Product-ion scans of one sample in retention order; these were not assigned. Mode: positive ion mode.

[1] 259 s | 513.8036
**> 50 %** 133.086, 144.078, 177.112
**15–50 %** 166.090, 196.081, 218.098, 233.070, 277.095, 491.264

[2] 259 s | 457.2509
**> 50 %** 457.251
**≤ 15 %** 133.086, 144.074, 277.101, 454.243, 454.747

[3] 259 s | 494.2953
**> 50 %** 102.067, 133.085, 177.112, 491.762
**15–50 %** 124.078, 144.077, 146.095, 221.138, 457.751, 491.260

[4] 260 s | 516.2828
**> 50 %** 516.282
**≤ 15 %** 133.086, 166.090, 277.097, 513.274, 513.773

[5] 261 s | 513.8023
**> 50 %** 102.067, 133.085, 166.091, 177.114, 218.096, 240.114

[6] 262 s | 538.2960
**> 50 %** 538.297
**≤ 15 %** 133.087, 144.074, 177.111, 210.114, 523.266, 535.287, 535.788, 536.289

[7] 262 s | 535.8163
**> 50 %** 133.087, 144.078, 177.114
**15–50 %** 166.089, 240.108, 277.095, 513.776

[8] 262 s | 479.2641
**> 50 %** 479.265
**≤ 15 %** 133.086, 476.761, 477.264

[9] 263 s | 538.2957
**> 50 %** 538.296
**≤ 15 %** 133.086, 177.111, 535.786, 536.289

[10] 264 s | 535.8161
**> 50 %** 102.068, 124.080, 133.087, 177.111

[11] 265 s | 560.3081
**> 50 %** 560.309
**≤ 15 %** 133.086, 144.076, 177.113, 178.116, 196.089, 218.102, 233.072, 557.299, 557.803, 558.310, 558.796

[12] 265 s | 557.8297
**> 50 %** 133.084, 144.075, 177.112, 535.285

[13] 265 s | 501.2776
**> 50 %** 501.277
**≤ 15 %** 498.275, 498.769

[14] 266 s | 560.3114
**> 50 %** 560.308
**≤ 15 %** 102.067, 133.085, 155.102, 177.113, 557.302, 557.801

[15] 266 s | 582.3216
**> 50 %** 582.321
**≤ 15 %** 133.085, 144.078, 166.092, 177.115, 579.310, 579.813

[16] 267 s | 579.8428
**> 50 %** 133.086, 144.075
**15–50 %** 166.092, 177.111, 188.101, 218.098, 221.141, 517.296

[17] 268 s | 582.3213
**> 50 %** 582.322
**≤ 15 %** 144.077, 579.810, 580.316

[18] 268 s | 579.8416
**> 50 %** 133.084, 144.077, 177.110, 188.100

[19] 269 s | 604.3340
**> 50 %** 604.334
**≤ 15 %** 133.085, 144.075, 177.112, 210.115, 601.327, 601.827, 602.327, 602.825

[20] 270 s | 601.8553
**> 50 %** 133.086, 144.074, 166.088

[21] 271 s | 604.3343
**> 50 %** 604.335
**≤ 15 %** 133.085, 155.098, 177.110, 602.326

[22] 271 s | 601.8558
**> 50 %** 102.067, 133.087, 177.110

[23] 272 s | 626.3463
**> 50 %** 626.347
**≤ 15 %** 133.085, 177.112, 623.339, 623.843

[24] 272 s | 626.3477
**> 50 %** 626.348
**≤ 15 %** 144.074

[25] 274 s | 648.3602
**> 50 %** 648.360
**≤ 15 %** 177.114, 645.359, 645.853, 646.352

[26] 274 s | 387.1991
**> 50 %** 387.199

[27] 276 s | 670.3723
**> 50 %** 670.373
**≤ 15 %** 144.073, 166.090, 177.114, 667.367, 667.859

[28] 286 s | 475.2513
**> 50 %** 475.250
**≤ 15 %** 287.145

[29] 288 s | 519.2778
**> 50 %** 519.277

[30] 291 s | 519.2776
**> 50 %** 519.279

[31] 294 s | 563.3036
**> 50 %** 563.304
**≤ 15 %** 375.198

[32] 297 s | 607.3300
**> 50 %** 607.330
**≤ 15 %** 606.256

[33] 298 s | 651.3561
**> 50 %** 651.356
**≤ 15 %** 463.248

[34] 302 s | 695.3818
**> 50 %** 695.381

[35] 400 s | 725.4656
**> 50 %** 725.465
**≤ 15 %** 437.193, 438.195

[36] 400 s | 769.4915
**> 50 %** 769.491
**≤ 15 %** 437.187

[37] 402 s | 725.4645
**> 50 %** 437.193, 725.465
**≤ 15 %** 268.262, 379.262, 379.762, 438.196, 439.195, 723.378

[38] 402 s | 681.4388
**> 50 %** 393.308, 681.439
**15–50 %** 394.311
**≤ 15 %** 126.053, 290.244, 291.247, 335.301, 395.318

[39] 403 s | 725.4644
**> 50 %** 725.463
**≤ 15 %** 393.308, 437.193, 438.194

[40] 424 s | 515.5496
**> 50 %** 258.279
**15–50 %** 259.282
**≤ 15 %** 260.286

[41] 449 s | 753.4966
**> 50 %** 753.497
**≤ 15 %** 421.338

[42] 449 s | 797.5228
**> 50 %** 797.524
**15–50 %** 296.294
**≤ 15 %** 297.301, 399.357

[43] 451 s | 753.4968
**> 50 %** 753.497
**≤ 15 %** 753.975

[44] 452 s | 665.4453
**> 50 %** 665.445

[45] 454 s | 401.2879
**> 50 %** 401.288
**15–50 %** 296.294
**≤ 15 %** 297.298, 298.301

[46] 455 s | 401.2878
**> 50 %** 401.287
**15–50 %** 296.295
**≤ 15 %** 297.297, 298.302, 338.341, 339.345

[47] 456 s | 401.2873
**> 50 %** 296.294, 401.287
**15–50 %** 297.297
**≤ 15 %** 298.300, 338.340

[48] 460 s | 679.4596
**> 50 %** 679.460
**≤ 15 %** 355.156

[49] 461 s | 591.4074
**> 50 %** 591.407
**≤ 15 %** 590.360, 590.863

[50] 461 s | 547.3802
**> 50 %** 547.381
**≤ 15 %** 307.253

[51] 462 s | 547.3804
**> 50 %** 547.381
**≤ 15 %** 133.089

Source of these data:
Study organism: Homo sapiens
Instrument: maXis
Preparation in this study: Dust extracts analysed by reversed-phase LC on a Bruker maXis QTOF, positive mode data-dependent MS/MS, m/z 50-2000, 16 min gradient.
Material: child mattress dust
Health: no asthma
Data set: Mattress Dust
